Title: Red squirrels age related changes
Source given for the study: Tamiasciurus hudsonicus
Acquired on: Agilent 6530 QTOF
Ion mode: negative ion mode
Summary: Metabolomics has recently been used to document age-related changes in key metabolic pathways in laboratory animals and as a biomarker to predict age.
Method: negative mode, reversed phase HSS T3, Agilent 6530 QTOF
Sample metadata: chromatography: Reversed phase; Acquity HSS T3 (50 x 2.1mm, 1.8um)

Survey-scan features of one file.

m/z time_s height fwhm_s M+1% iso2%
800.622 1511 3.2e3 7 48 -
147.927 1511 2.0e3 28 - -
853.644 1512 7.3e3 6 - -
635.489 1512 4.6e3 5 44 11
600.512 1513 5.7e3 5 45 37
625.460 1513 3.6e3 5 44 41
960.548 1513 1.7e3 10 55 29
171.944 1513 1.5e3 22 - -
395.388 1513 3.4e3 4 39 -
888.558 1513 3.3e3 13 58 -
922.589 1513 2.4e3 10 50 -
966.565 1514 4.2e3 10 50 26
159.947 1514 2.2e3 16 - -
826.590 1514 1.7e3 8 56 -
870.580 1514 3.3e3 6 53 60
764.580 1515 7.1e3 5 49 -
948.593 1515 5.0e3 5 59 23
833.576 1515 2.9e3 3 - -
883.605 1515 2.0e3 4 - -
792.557 1515 4.4e3 5 47 -
231.931 1515 2.8e3 46 - -
815.626 1515 2.4e3 7 60 -
788.581 1516 9.5e3 6 48 22
838.597 1516 4.6e3 6 51 -
778.551 1516 1.5e3 7 59 -
828.580 1516 1.4e3 8 - -
487.307 1517 1.5e3 14 - -
818.591 1518 9.8e3 6 51 -
886.571 1518 3.1e3 6 - -
906.587 1518 1.6e3 6 - -
700.528 1518 5.8e3 5 43 14
348.954 1518 2.2e3 8 - -
808.563 1519 1.6e3 6 54 65
203.972 1519 2.6e3 54 - -
802.566 1519 1.5e3 5 - -
428.186 1519 1.5e3 11 - -
908.599 1519 1.5e3 9 58 -
864.608 1520 2.1e3 6 51 25
352.918 1520 1.7e3 6 24 -
362.946 1520 3.9e3 13 30 15
207.924 1520 2.2e3 7 - -
138.896 1521 1.5e3 6 - -
153.868 1521 2.4e3 7 - -
102.943 1521 2.3e3 15 - -
862.591 1521 2.1e3 5 65 -
155.865 1521 1.7e3 7 - -
180.973 1521 1.6e3 118 - -
910.525 1522 1.6e3 2 57 -
841.631 1522 4.8e3 9 67 25
842.535 1522 3.7e3 4 51 -
164.922 1522 1.8e3 5 - -
909.626 1522 1.5e3 4 - -
833.529 1523 2.0e3 6 60 -
173.958 1523 5.5e3 4 - -
780.565 1523 2.0e3 6 63 54
992.581 1524 3.8e3 9 58 -
914.566 1524 3.4e3 8 55 -
675.476 1525 3.4e3 5 51 46
134.865 1525 1.5e3 4 - -
575.445 1525 1.5e3 4 30 -
685.505 1525 5.0e3 4 48 11
986.563 1525 1.7e3 8 60 -
129.936 1526 9.3e3 61 - -
942.555 1526 3.4e3 8 63 33
159.950 1526 1.9e3 4 - -
635.489 1526 1.9e3 3 - -
768.554 1526 7.4e3 4 55 18
826.640 1526 4.3e3 5 58 -
702.545 1526 1.8e3 5 58 -
173.929 1527 1.1e4 10 - -
840.610 1527 5.1e3 8 - -
636.556 1527 3.6e3 4 50 -
880.608 1528 8.9e3 5 58 -
626.527 1528 2.0e3 5 43 39
948.596 1528 2.0e3 3 62 25
149.994 1529 8.7e3 2 - -
838.597 1529 8.1e3 5 52 -
661.505 1529 3.8e3 7 46 13
906.585 1529 1.7e3 8 65 -
833.517 1529 1.7e3 11 - -
793.596 1530 4.6e3 10 53 49
651.476 1530 6.7e3 5 49 45
871.615 1530 5.5e3 10 58 20
850.476 1530 2.7e3 5 61 28
923.511 1530 1.6e3 6 - -
818.533 1531 1.1e4 5 56 18
808.509 1531 2.9e3 4 45 47
886.527 1531 3.1e3 6 - -
889.576 1531 2.2e3 10 - -
939.601 1531 2.0e3 8 68 -
861.573 1531 1.7e3 15 - -
602.528 1531 1.6e3 5 54 43
612.558 1532 1.5e3 4 39 -
843.629 1532 1.7e3 6 - -
806.593 1533 1.1e4 6 44 -
864.606 1533 2.8e3 10 52 -
796.572 1533 2.4e3 3 42 38
102.940 1533 2.2e3 4 - -
852.654 1533 3.6e3 6 55 -
153.869 1533 3.0e3 12 - -
874.578 1533 2.9e3 6 55 -
883.565 1533 1.7e3 9 - -
348.954 1533 1.6e3 7 - -
938.592 1533 1.6e3 6 - -
814.597 1534 6.9e3 5 50 -
155.865 1534 2.1e3 12 - -
882.601 1535 2.4e3 6 - -
794.536 1535 4.3e3 4 54 -
862.530 1535 1.8e3 4 51 -
889.592 1535 1.5e3 10 - -
844.611 1536 3.8e3 7 51 -
816.611 1537 3.5e3 8 - -
965.619 1537 3.1e3 11 - -
866.627 1537 2.8e3 5 55 27
136.893 1537 2.7e3 15 - -
597.305 1537 2.5e3 34 - -
203.971 1537 2.1e3 12 - -
831.643 1537 4.6e3 4 - -
955.585 1537 1.4e3 8 - -
601.461 1538 3.7e3 5 49 44
207.923 1538 1.6e3 13 - -
976.583 1539 2.3e3 4 60 -
966.607 1540 1.9e3 7 - -
888.585 1540 1.9e3 15 - -
159.949 1540 1.7e3 6 - -
926.568 1540 1.6e3 6 64 -
908.598 1540 5.2e3 5 59 -
776.559 1541 6.8e3 6 49 22
897.631 1541 9.8e3 11 56 -
149.994 1542 1.1e4 5 10 -
887.589 1542 3.5e3 12 - -
959.597 1542 1.6e3 10 - -
819.614 1542 7.7e3 11 52 47
805.984 1542 5.5e3 3 18 -
915.590 1542 2.9e3 12 - -
982.989 1543 7.9e3 6 21 -
752.559 1543 6.4e3 5 49 14
248.961 1543 6.0e3 12 - -
872.673 1543 1.8e3 6 - -
218.957 1543 4.7e3 12 - -
247.964 1543 2.5e3 6 - -
384.935 1543 2.0e3 8 - -
817.619 1544 2.2e3 7 - -
115.955 1544 1.7e3 154 - -
962.564 1544 1.5e3 8 61 31
822.581 1544 1.1e4 7 53 44
656.885 1544 1.8e3 8 - -
173.929 1545 1.1e4 17 - -
918.554 1545 3.7e3 7 66 25
744.554 1545 7.6e3 5 49 14
159.947 1545 2.3e3 67 - -
892.564 1545 1.6e3 8 46 22
882.622 1546 1.1e4 6 54 22
968.580 1546 4.0e3 10 60 24
890.570 1546 3.4e3 8 - -
520.910 1546 2.5e3 12 - -
950.606 1546 2.3e3 6 76 -
872.598 1546 1.8e3 5 58 -
792.858 1546 1.7e3 8 - -
794.569 1546 2.2e3 6 53 31
174.951 1547 3.6e3 6 - -
844.649 1547 1.5e3 7 - -
767.607 1548 1.7e3 5 - -
233.029 1549 2.6e3 11 - -
887.565 1549 1.8e3 4 - -
941.605 1550 5.7e3 7 75 27
913.619 1550 4.9e3 8 54 53
866.628 1550 3.5e3 7 55 -
661.504 1550 1.7e3 4 40 -
149.993 1550 1.5e3 2 - -
991.634 1551 5.5e3 8 57 21
985.615 1551 2.2e3 7 67 -
651.477 1551 1.8e3 5 52 45
981.605 1551 2.5e3 8 60 49
752.559 1554 2.5e3 7 55 21
830.622 1554 1.9e3 6 53 -
870.661 1554 1.5e3 6 66 -
875.680 1554 1.8e3 4 63 -
776.560 1555 2.0e3 6 - -
395.391 1556 1.6e3 5 - -
883.541 1556 1.6e3 5 - -
637.504 1557 3.8e3 6 45 13
819.647 1559 2.0e3 9 - -
817.644 1559 1.1e4 8 - -
807.615 1559 2.8e3 8 53 44
953.616 1559 1.6e3 9 53 -
885.625 1560 3.9e3 9 49 -
832.618 1560 2.4e3 10 - -
348.953 1560 1.6e3 22 - -
132.869 1560 1.4e3 36 - -
926.612 1560 3.6e3 8 67 23
994.597 1560 1.9e3 7 64 27
831.653 1560 1.7e3 9 - -
903.590 1560 1.5e3 10 57 -
848.597 1561 2.6e3 5 43 56
149.993 1561 2.0e3 3 - -
805.986 1562 1.4e3 4 - -
833.625 1565 3.7e3 7 55 46
901.605 1565 2.0e3 6 62 63
233.028 1565 1.9e3 8 - -
